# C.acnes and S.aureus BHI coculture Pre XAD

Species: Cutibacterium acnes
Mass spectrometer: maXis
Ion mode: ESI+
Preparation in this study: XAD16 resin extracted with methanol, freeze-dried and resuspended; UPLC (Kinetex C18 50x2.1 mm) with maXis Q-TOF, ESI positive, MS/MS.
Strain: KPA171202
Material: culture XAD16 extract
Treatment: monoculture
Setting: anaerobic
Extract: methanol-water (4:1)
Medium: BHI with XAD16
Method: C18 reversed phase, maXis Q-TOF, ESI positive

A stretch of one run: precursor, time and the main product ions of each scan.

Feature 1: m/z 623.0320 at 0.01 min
M/Z  RelativeIntensity
269.937  37
287.949  41
289.943  64
291.937  39
311.948  37
331.954  112
351.960  88
353.956  44
373.964  43
393.971  196
395.969  39
413.978  138
415.972  127
455.988  196
457.986  60
475.995  213
477.990  363
478.988  37
540.007  1000
541.010  120
558.017  348
559.019  40
623.033  983

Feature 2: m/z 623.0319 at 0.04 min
M/Z  RelativeIntensity
287.948  42
289.943  67
290.929  39
291.939  40
331.954  109
351.960  77
353.955  45
373.962  38
393.971  223
395.966  39
413.977  136
415.973  140
455.987  195
457.983  60
475.994  216
477.989  383
478.987  43
540.006  1000
541.009  117
558.017  333
559.019  42
623.032  987

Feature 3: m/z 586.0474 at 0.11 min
M/Z  RelativeIntensity
176.076  63
268.043  62
326.907  61
349.965  61
393.971  84
394.005  54
413.975  129
455.997  72
475.998  198
477.021  60
558.017  1000
559.023  80
586.044  430

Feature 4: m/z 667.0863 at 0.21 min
M/Z  RelativeIntensity
135.028  50
147.010  42
152.059  63
176.067  55
477.989  67
540.011  110
558.018  82
622.029  1000
623.035  153

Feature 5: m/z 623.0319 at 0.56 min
M/Z  RelativeIntensity
125.991  43
269.937  37
287.948  48
289.943  66
291.938  40
329.958  42
331.954  99
351.960  99
353.956  54
373.965  45
393.971  219
395.966  48
413.977  137
415.973  127
455.987  195
457.983  67
475.994  222
477.988  395
478.989  47
540.006  1000
541.009  112
558.017  341
559.020  38
623.032  948

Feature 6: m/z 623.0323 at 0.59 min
M/Z  RelativeIntensity
269.937  37
287.948  40
289.943  60
290.927  44
291.939  35
311.947  36
329.958  38
331.953  118
351.960  92
353.954  44
373.963  46
393.970  223
395.966  37
413.976  139
415.971  143
455.987  180
457.984  59
475.993  220
477.989  388
478.988  43
540.006  1000
541.008  110
558.017  341
559.018  39
623.031  938

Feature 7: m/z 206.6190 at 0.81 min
M/Z  RelativeIntensity
95.062  35
101.070  34
102.055  34
107.068  33
110.072  1000
111.074  89
112.090  39
116.072  37
120.055  32
131.052  34
133.080  40
138.067  58
147.076  36
148.095  32
152.983  33
156.077  106
157.080  41
158.074  38
158.094  45
158.936  33
166.065  40
169.037  43
173.025  51
175.096  37
175.164  37
176.080  55
176.119  194
179.037  30

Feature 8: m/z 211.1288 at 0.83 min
M/Z  RelativeIntensity
110.072  1000
111.074  73
129.102  50
138.127  41
154.074  33
156.077  393
162.103  40
183.149  64
207.127  31

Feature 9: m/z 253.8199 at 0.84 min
M/Z  RelativeIntensity
100.077  51
110.072  1000
111.076  57
115.089  46
129.105  219
130.051  86
138.107  40
139.087  47
145.097  50
147.078  39
156.077  443
157.080  69
166.061  41
175.118  37
176.117  101
178.134  38
183.149  75
185.099  49
217.111  61
221.106  60
221.138  94
231.124  250
232.127  76
234.137  103
235.118  146
236.123  79
249.098  96
249.133  128

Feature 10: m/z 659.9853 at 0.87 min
M/Z  RelativeIntensity
158.964  110
177.062  356
191.077  1000
192.083  100
200.038  123
207.049  116
226.951  254
313.037  152
319.137  59
321.033  61
327.051  159
328.059  46
345.148  94
347.139  36
359.166  92
362.928  45
389.018  38
399.115  47
413.137  77
427.148  62
513.234  45

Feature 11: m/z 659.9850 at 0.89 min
M/Z  RelativeIntensity
158.964  393
177.060  475
191.077  1000
192.080  44
200.040  243
207.056  159
216.016  59
216.921  44
226.952  964
242.926  260
245.045  68
250.921  52
259.065  71
294.938  58
313.040  258
327.054  224
328.057  44
345.148  42
359.165  86
362.927  109
373.151  44
378.912  44
395.032  48
413.135  75
430.914  147
432.265  45
498.895  61
524.190  49

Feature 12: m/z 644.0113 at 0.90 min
M/Z  RelativeIntensity
106.951  52
158.964  270
174.936  90
177.060  423
178.067  40
191.076  350
192.083  36
193.035  38
200.042  64
226.951  1000
227.960  61
235.116  31
242.926  159
259.063  35
294.938  37
313.035  190
314.039  31
327.049  114
362.933  112
373.155  51
430.912  86
441.218  30
446.891  36
644.009  282

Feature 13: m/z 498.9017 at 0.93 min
M/Z  RelativeIntensity
110.061  31
158.965  1000
177.062  80
191.075  102
200.043  47
226.951  808
227.960  40
272.118  35
299.073  45
327.069  53
337.045  32
361.137  36
426.173  38
430.201  142
432.254  31

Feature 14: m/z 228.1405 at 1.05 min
M/Z  RelativeIntensity
98.059  266
99.054  142
123.091  31
124.073  36
141.100  891
142.103  82
169.094  1000
170.098  134
211.116  47
228.141  153

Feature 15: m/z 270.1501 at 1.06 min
M/Z  RelativeIntensity
141.064  127
165.098  107
183.110  117
210.122  59
211.103  1000
212.104  131
270.148  153

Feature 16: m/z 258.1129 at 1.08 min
M/Z  RelativeIntensity
98.983  183
104.105  726
105.108  74
110.069  58
124.997  949
129.098  52
140.068  58
166.059  39
184.070  1000
185.075  73

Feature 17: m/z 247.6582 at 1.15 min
M/Z  RelativeIntensity
110.072  934
111.075  110
112.086  136
115.088  102
127.088  49
129.104  108
138.069  109
148.062  56
156.078  59
157.107  58
165.076  54
166.061  187
176.120  200
177.121  54
183.152  158
188.093  63
191.125  54
195.111  93
203.129  47
221.141  152
229.156  337
230.164  61
231.123  1000
232.127  99
233.141  57
235.121  107
237.135  60
238.167  73

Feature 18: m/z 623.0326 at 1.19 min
M/Z  RelativeIntensity
269.937  39
289.943  63
290.928  39
331.956  100
351.961  76
393.971  208
413.978  113
415.971  123
455.986  181
457.983  53
475.995  173
477.989  374
478.987  51
540.006  985
541.010  122
558.017  322
559.023  40
623.031  1000

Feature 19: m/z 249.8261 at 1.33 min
M/Z  RelativeIntensity
95.063  60
110.072  642
112.088  64
129.102  149
157.110  111
162.102  82
166.064  132
167.066  66
167.087  67
176.118  201
178.132  153
183.149  142
190.134  93
192.111  63
194.131  120
195.113  124
203.129  67
221.138  146
223.153  131
226.155  95
229.157  126
231.124  1000
232.119  78
233.144  82
235.121  150
237.138  65
238.170  113
248.157  74

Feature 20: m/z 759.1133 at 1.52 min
M/Z  RelativeIntensity
121.064  311
138.092  60
140.069  41
539.988  35
540.013  36
622.030  1000
623.039  115
624.035  36

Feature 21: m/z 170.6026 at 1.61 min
M/Z  RelativeIntensity
95.063  62
104.055  62
110.072  1000
119.035  55
123.076  213
126.090  75
129.103  62
131.976  98
138.094  51
143.072  72
143.123  51
153.009  55
156.079  51
169.072  70
169.096  106

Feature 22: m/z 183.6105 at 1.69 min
M/Z  RelativeIntensity
110.071  1000
111.075  105
116.072  36
119.048  51
123.044  44
136.076  88
156.076  46

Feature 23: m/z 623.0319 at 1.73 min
M/Z  RelativeIntensity
269.935  37
287.948  47
289.943  66
331.952  107
351.960  72
353.954  46
393.970  209
413.977  131
415.973  126
455.986  184
457.984  46
475.993  214
477.989  381
478.986  41
540.006  961
541.009  123
558.016  327
559.015  39
623.033  1000

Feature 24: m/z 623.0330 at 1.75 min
M/Z  RelativeIntensity
269.938  48
287.947  37
289.944  65
290.927  35
291.941  55
311.948  43
329.957  39
331.955  136
333.951  42
351.962  81
353.956  41
373.965  50
391.978  36
393.972  247
395.970  55
411.981  34
413.977  164
415.974  138
455.989  217
457.986  69
475.995  220
477.991  419
478.992  50
540.009  1000
541.013  114
558.019  325
559.026  37
623.035  899

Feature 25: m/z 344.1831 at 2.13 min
M/Z  RelativeIntensity
102.053  244
102.070  146
116.072  642
127.086  259
129.098  110
130.103  65
138.047  60
155.074  257
156.099  71
170.055  86
181.097  159
187.106  1000
188.105  118
197.108  92
201.121  777
209.089  78
212.948  90
215.068  65
227.098  682
228.014  125
228.100  90
229.078  64
229.115  189
230.105  136
244.127  262
245.134  79
284.979  61
321.020  82

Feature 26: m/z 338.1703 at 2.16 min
M/Z  RelativeIntensity
102.054  216
110.072  92
112.086  141
115.086  108
129.099  99
130.048  320
148.060  211
155.079  141
157.107  168
181.099  93
187.142  87
195.112  78
197.135  94
199.109  107
209.098  119
215.142  80
227.098  172
229.025  91
240.168  109
241.082  151
241.131  389
244.161  92
258.154  421
268.148  90
269.128  221
273.019  91
286.151  1000
287.154  200

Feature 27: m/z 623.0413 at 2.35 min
M/Z  RelativeIntensity
125.994  48
247.933  46
269.939  83
287.954  72
289.948  111
291.943  67
311.949  53
329.967  49
331.954  189
333.955  54
351.965  127
353.954  67
373.971  60
391.978  50
393.974  271
395.967  54
413.983  214
415.978  186
455.991  257
457.989  87
475.995  279
477.992  401
478.989  80
540.013  1000
541.019  145
558.025  384
559.029  54
623.047  931

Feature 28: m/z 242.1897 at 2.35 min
M/Z  RelativeIntensity
96.084  124
100.042  39
110.077  82
112.080  304
113.039  178
113.113  212
114.052  66
114.107  60
120.079  43
125.079  38
128.088  63
130.046  50
141.107  697
142.111  154
151.092  45
152.148  558
153.150  70
154.078  43
169.105  114
169.178  40
170.108  151
171.113  82
180.141  72
181.103  109
197.172  570
198.174  61
225.167  1000
226.171  208

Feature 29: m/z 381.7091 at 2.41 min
M/Z  RelativeIntensity
113.073  62
119.049  82
129.101  287
130.076  49
136.076  1000
137.078  109
140.070  86
147.047  128
148.049  71
171.082  77
175.127  51
181.097  187
211.121  104
215.110  79
215.138  412
219.011  52
222.124  62
223.115  53
235.090  53
239.149  123
240.134  420
250.122  52
257.126  52
257.153  64
343.229  71
368.214  65
369.198  62
379.205  73

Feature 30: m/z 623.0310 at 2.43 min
M/Z  RelativeIntensity
125.992  44
269.935  44
287.949  51
289.944  65
290.928  49
291.944  48
311.952  35
329.959  47
331.953  118
333.958  37
351.960  97
352.943  36
353.958  50
393.968  228
395.963  40
413.976  136
415.976  137
455.988  193
457.983  62
475.997  233
477.990  401
478.982  58
540.005  980
541.000  124
558.017  321
559.018  45
623.027  1000

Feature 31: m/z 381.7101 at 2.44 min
M/Z  RelativeIntensity
119.046  67
128.078  41
129.101  243
136.076  1000
137.077  75
146.089  51
147.043  81
148.049  32
171.080  33
181.095  122
211.119  40
212.146  34
215.138  394
222.122  43
239.117  56
239.148  252
240.103  37
240.131  146
254.151  35
258.078  52
275.103  46
292.126  56
343.240  40
367.206  63
379.210  50

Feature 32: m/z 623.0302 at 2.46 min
M/Z  RelativeIntensity
245.936  41
269.938  59
287.950  44
289.944  83
290.931  51
291.936  46
309.947  38
331.953  129
333.945  36
351.954  72
353.951  55
393.966  259
395.967  52
413.973  158
414.968  42
415.966  149
455.985  218
457.979  73
475.987  253
476.989  42
477.984  427
478.981  67
540.001  1000
541.003  113
558.011  328
623.023  981

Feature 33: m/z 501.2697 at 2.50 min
M/Z  RelativeIntensity
120.097  43
141.102  64
157.130  621
167.079  55
169.101  55
171.104  53
184.102  117
185.128  231
195.074  51
203.099  1000
204.101  101
212.096  97
225.158  71
228.126  43
240.092  85
241.077  172
243.187  49
272.198  41
282.136  55
283.093  232
283.137  46
290.147  51
299.116  58
299.162  64
300.112  136
300.144  74
317.141  159
423.174  44

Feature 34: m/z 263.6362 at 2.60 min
M/Z  RelativeIntensity
110.074  1000
111.073  52
112.081  52
114.064  56
129.102  118
136.085  56
138.064  56
142.071  70
143.104  68
143.121  104
147.116  83
156.069  131
156.103  89
164.079  52
166.049  99
178.147  53
200.067  58
209.092  105
210.123  67
227.119  444
228.131  71
231.131  98
233.147  59
234.142  73
244.148  202
244.189  89
245.127  112
251.154  115

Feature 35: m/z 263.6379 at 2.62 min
M/Z  RelativeIntensity
95.058  56
102.054  41
110.073  1000
120.075  65
125.046  36
136.080  59
138.053  47
140.009  40
141.051  50
143.116  92
156.079  38
157.132  71
166.050  81
175.138  32
181.041  34
181.114  51
190.043  34
209.082  47
209.106  124
223.157  68
227.112  568
228.109  67
234.119  73
235.150  36
244.163  53
249.062  40
251.160  84
252.155  36

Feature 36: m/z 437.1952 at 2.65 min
M/Z  RelativeIntensity
116.054  84
136.069  373
136.089  632
137.089  79
142.051  44
159.097  83
171.090  47
185.112  64
187.154  58
189.105  53
203.110  1000
204.102  192
205.120  58
207.063  60
207.089  154
207.122  223
209.967  45
229.157  50
229.180  75
239.152  63
278.126  71
279.136  48
284.189  52
294.130  73
335.218  44
365.213  51

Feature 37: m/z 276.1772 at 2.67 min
M/Z  RelativeIntensity
110.074  70
112.076  207
113.033  92
120.080  1000
130.067  183
132.076  74
146.053  72
147.091  115
157.081  117
158.077  74
168.093  77
169.107  71
175.090  875
176.095  114
186.129  506
187.129  73
203.085  112
203.115  61
204.084  130
214.120  116
231.116  79
231.152  362
232.157  94
232.178  78
233.153  61
259.141  795
259.178  379
260.150  167

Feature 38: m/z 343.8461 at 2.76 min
M/Z  RelativeIntensity
102.059  216
110.073  1000
111.068  90
120.083  307
129.104  418
130.090  177
131.078  130
147.119  227
155.101  122
181.105  91
183.122  89
197.082  91
199.111  457
213.089  112
217.136  355
226.157  215
227.098  244
229.121  131
240.134  134
244.160  598
245.122  199
245.161  142
247.161  117
248.146  143
249.141  100
262.153  99
266.163  195
341.189  239

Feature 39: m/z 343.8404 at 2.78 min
M/Z  RelativeIntensity
110.071  1000
115.085  205
120.079  260
129.099  313
130.086  268
147.109  480
155.088  140
183.113  177
195.102  127
199.104  572
200.103  93
217.126  385
226.156  226
227.095  351
227.117  201
229.113  266
230.122  120
231.114  162
240.138  118
244.161  699
245.124  191
245.158  146
248.142  124
249.126  97
266.157  171
288.137  123
313.171  105
341.179  213

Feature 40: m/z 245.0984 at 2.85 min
M/Z  RelativeIntensity
96.082  35
125.073  270
153.095  40
153.114  50
181.099  1000
182.105  130

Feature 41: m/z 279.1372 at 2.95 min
M/Z  RelativeIntensity
110.073  109
112.089  54
116.070  379
118.063  50
119.049  261
120.080  160
129.098  91
130.062  69
131.052  90
131.926  45
136.075  1000
137.076  95
138.080  43
141.063  43
149.027  69
155.079  66
158.098  44
169.109  105
175.116  43
176.089  49
186.125  72
203.940  57
213.081  124
213.918  72
214.109  44
233.148  43
257.162  50
258.967  53

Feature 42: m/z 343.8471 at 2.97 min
M/Z  RelativeIntensity
110.074  1000
111.079  49
120.084  151
129.106  165
130.090  113
138.072  42
147.116  209
155.093  125
173.094  59
181.103  46
199.113  67
213.091  48
217.140  149
226.158  78
227.110  61
229.108  39
229.122  47
231.131  51
240.127  43
244.170  327
245.138  45
245.170  54
248.152  54
249.136  54
266.165  128
268.134  44
341.131  46
341.188  128

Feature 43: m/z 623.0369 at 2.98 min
M/Z  RelativeIntensity
125.999  36
269.951  49
274.944  38
287.958  49
289.949  50
290.948  39
309.973  40
329.973  39
331.971  116
351.970  73
353.964  39
373.973  51
393.986  170
395.982  38
413.948  58
413.990  121
415.987  105
456.006  160
457.988  50
476.004  189
478.003  338
478.988  52
493.993  39
540.022  968
541.013  92
558.028  315
623.044  1000

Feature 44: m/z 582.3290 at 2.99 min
M/Z  RelativeIntensity
129.068  100
129.107  1000
130.101  48
136.063  49
212.106  92
215.143  821
216.152  69
225.137  72
226.163  75
240.115  168
240.145  286
241.139  83
254.105  52
267.086  51
267.152  60
269.071  46
289.138  49
319.059  60
325.238  70
343.240  132
351.155  157
351.185  109
368.202  115
465.266  131
466.267  45
495.987  45
536.355  47
558.020  52

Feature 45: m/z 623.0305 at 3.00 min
M/Z  RelativeIntensity
245.941  43
287.952  61
289.946  76
290.933  46
329.965  41
331.959  116
333.954  43
351.964  98
352.955  40
353.961  44
373.974  42
393.979  263
395.975  44
413.984  180
415.979  174
455.995  178
457.997  74
476.002  220
477.997  395
478.989  50
540.015  1000
541.017  124
558.024  336

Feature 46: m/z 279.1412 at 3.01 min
M/Z  RelativeIntensity
107.053  41
110.074  37
112.089  37
116.072  312
119.052  133
120.083  122
132.066  31
136.077  1000
137.080  64
157.109  41
201.927  38

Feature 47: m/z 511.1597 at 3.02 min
M/Z  RelativeIntensity
116.049  52
155.066  95
155.096  98
171.157  56
186.089  75
203.066  291
203.086  256
209.057  57
212.114  57
221.176  72
224.044  56
226.150  55
242.156  52
261.019  52
267.066  1000
267.117  462
268.053  61
268.082  105
269.058  99
270.172  176
270.209  96
302.105  59
396.171  81
396.262  54

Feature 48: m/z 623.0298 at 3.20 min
M/Z  RelativeIntensity
125.991  35
289.944  57
290.929  37
291.940  37
331.954  115
333.956  36
349.962  48
351.961  91
353.958  50
373.967  42
391.977  40
393.972  179
413.978  123
415.976  122
455.989  152
457.982  64
475.993  186
477.990  365
478.986  45
540.008  898
541.009  114
558.017  343
623.030  1000

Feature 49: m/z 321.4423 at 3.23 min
M/Z  RelativeIntensity
110.070  703
129.100  108
130.045  85
130.094  78
152.145  205
155.084  211
156.075  175
166.062  125
173.117  74
175.122  90
176.117  159
181.121  85
183.143  242
186.087  73
203.131  150
205.140  86
209.104  102
211.119  89
221.109  85
221.143  139
231.124  1000
232.132  208
235.114  76
248.123  95
249.135  362
252.153  74
263.115  118
266.168  322

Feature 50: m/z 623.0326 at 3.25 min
M/Z  RelativeIntensity
269.943  38
289.946  62
290.929  44
291.938  43
329.965  39
331.957  88
351.958  72
352.947  37
353.963  41
373.969  41
391.984  35
393.974  189
395.969  39
413.980  133
415.977  136
455.989  202
457.985  61
475.997  221
477.992  369
478.994  46
540.011  917
541.014  119
558.021  313
623.037  1000

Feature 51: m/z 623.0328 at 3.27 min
M/Z  RelativeIntensity
125.992  45
267.941  37
269.938  41
287.950  39
289.945  68
290.928  37
291.937  51
309.950  37
329.959  54
331.953  137
349.965  49
351.960  90
353.952  62
373.962  54
393.969  234
395.966  42
413.979  158
415.973  167
455.988  212
457.983  65
475.995  231
477.991  398
478.997  48
540.010  952
541.017  120
558.024  351
559.021  45
623.040  1000
